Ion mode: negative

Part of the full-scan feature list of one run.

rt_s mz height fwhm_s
295 748.056 5.1e1 4
296 484.997 5.5e1 5
297 137.010 4.5e1 25
298 533.168 6.7e1 4
299 223.052 1.2e3 4
299 133.013 6.3e2 5
299 115.002 2.8e2 5
299 679.141 1.4e2 5
299 728.065 4.5e1 5
299 428.103 8.4e1 5
299 463.938 6.6e1 4
299 421.996 6.5e1 8
299 225.069 5.6e1 5
299 143.952 4.7e1 4
300 716.034 4.2e1 4
304 357.138 1.1e2 5
304 519.186 6.0e1 3
308 469.206 8.1e1 4
316 501.165 5.8e1 5
317 464.090 5.0e2 4
317 561.008 8.2e1 4
317 462.084 2.4e3 3
317 478.086 8.9e2 5
317 463.095 5.1e2 4
317 789.226 1.4e2 7
318 463.098 4.9e2 5
318 623.165 9.8e1 4
318 577.002 4.4e1 5
319 745.308 4.4e1 3
320 419.139 4.2e1 3
320 821.328 9.6e1 5
321 837.317 9.2e1 4
325 736.097 6.9e1 4
326 591.168 1.2e3 5
326 691.102 7.4e1 3
326 137.010 4.3e1 24
341 137.009 4.3e1 24
342 492.105 8.8e1 6
343 508.097 1.5e2 5
343 775.308 5.0e1 3
345 591.169 1.1e3 6
345 736.088 1.1e2 5
346 691.096 5.0e1 4
346 367.104 4.4e1 6
346 223.062 4.2e1 4
346 807.308 5.3e1 3
353 521.336 4.6e1 11
356 519.319 7.2e1 8
356 521.327 4.5e1 6
356 137.010 4.4e1 19
359 571.031 4.9e1 7
359 477.095 2.8e3 6
359 494.103 2.4e2 3
359 480.105 1.7e2 8
359 556.067 1.3e2 6
359 476.623 9.5e1 3
359 977.186 9.2e1 4
359 547.039 8.3e1 7
359 476.761 8.3e1 2
359 529.024 7.5e1 8
359 573.038 4.3e1 7
360 478.099 2.8e3 7
360 575.024 3.7e2 6
360 1006.142 2.3e2 5
360 556.062 1.3e2 5
360 1022.141 5.3e1 7
360 991.189 5.0e1 4
360 476.072 4.9e3 5
360 953.231 3.0e2 5
360 975.211 1.1e2 5
360 998.280 8.0e1 5
360 546.076 5.8e1 7
360 969.216 5.5e1 3
361 977.199 6.5e1 3
361 479.115 3.8e2 7
361 577.029 8.6e1 7
361 691.960 4.2e1 7
361 532.030 4.1e1 4
362 492.100 1.4e3 9
362 428.108 4.2e1 6
364 591.020 5.8e1 9
372 591.171 1.4e2 20
380 137.009 4.3e1 15
416 137.008 4.2e1 4
425 137.008 4.4e1 11
432 137.010 4.3e1 19
459 137.010 4.5e1 11
479 562.094 4.2e1 4
502 115.920 4.1e1 7
515 137.009 4.0e1 20
538 530.089 1.8e2 13
543 115.923 4.2e1 4
551 137.010 4.3e1 39
552 530.093 8.8e1 3
557 115.921 5.1e1 85
559 530.088 9.5e1 10
592 115.919 4.2e1 4
604 675.358 6.1e1 15
604 721.357 4.2e1 6
617 675.364 4.6e1 12
686 115.921 6.6e1 84
693 265.148 6.1e1 3
713 265.150 4.3e1 6
742 513.962 6.8e1 7
742 521.988 4.8e1 3
746 311.169 5.1e1 8
748 511.962 5.8e1 8
758 513.963 5.1e1 4
759 503.058 4.2e1 9
761 511.961 5.9e1 12
761 485.286 4.3e1 10
762 513.968 4.8e1 7
764 521.991 4.2e1 9
764 165.043 4.2e1 5
765 513.963 6.2e1 4
773 311.173 5.5e1 5
789 311.172 6.0e1 8
795 485.282 6.4e1 31
807 485.280 5.9e1 4
817 485.277 4.8e1 9
837 100.932 5.9e1 55
837 134.895 4.5e1 42
838 170.836 4.1e1 11
841 165.041 4.5e1 13
842 587.974 6.7e1 12
843 223.028 1.2e2 14
844 585.979 6.1e1 12
844 586.998 4.5e1 8
848 587.983 6.1e1 12
853 134.893 4.8e1 14
862 117.928 4.5e1 56
871 117.926 4.1e1 15
873 117.929 4.1e1 7
876 199.853 4.1e1 6
880 325.191 4.4e1 4
889 325.185 5.1e1 22
890 325.189 5.1e1 4
902 200.856 4.8e1 5
905 134.895 8.4e1 27
905 101.933 4.1e1 23
906 144.924 4.3e1 7
910 325.182 4.6e1 7
912 216.857 4.6e1 11
914 405.270 1.1e2 26
915 114.936 4.4e1 6
917 200.856 7.1e1 10
919 293.181 4.5e1 19
920 116.924 3.8e2 116
920 216.854 5.1e1 7
921 223.028 8.4e1 4
921 591.261 5.3e1 6
923 405.272 9.6e1 4
929 117.927 9.8e1 40
929 101.931 4.2e1 7
931 325.186 4.0e1 8
932 200.857 9.5e1 17
932 125.929 4.6e1 39
934 216.852 5.3e1 7
938 405.268 1.1e2 23
940 144.927 4.1e1 7
942 117.927 8.3e1 12
942 405.269 1.3e2 55
945 216.854 5.0e1 17
946 200.854 1.0e2 3
946 101.932 4.5e1 50
954 199.852 9.6e1 57
955 293.179 4.2e1 10
956 125.929 4.2e1 15
957 467.317 1.4e2 7
959 200.857 1.1e2 18
959 112.986 5.6e1 28
959 113.926 4.8e1 18
960 216.856 4.6e1 14
963 234.822 4.3e1 8
965 134.895 9.7e1 52
966 125.930 4.4e1 15
966 467.317 4.0e1 4
968 200.860 1.0e2 4
972 481.332 5.3e1 8
972 113.928 4.2e1 19
974 234.822 4.8e1 8
976 117.925 6.0e1 15
977 683.505 2.7e2 12
977 200.858 1.1e2 24
979 741.436 4.7e1 5
981 605.277 2.2e2 3
981 637.255 6.8e1 4
982 572.431 2.7e2 15
984 953.549 1.8e2 4
984 907.537 5.5e1 5
984 573.433 1.1e2 15
984 881.496 4.2e1 3
986 423.329 6.8e1 3
986 423.319 6.5e1 4
987 495.313 2.0e2 5
988 901.678 4.3e1 5
990 199.849 6.0e1 8
992 523.346 7.7e1 5
994 495.319 4.6e1 6
995 451.320 9.4e2 4
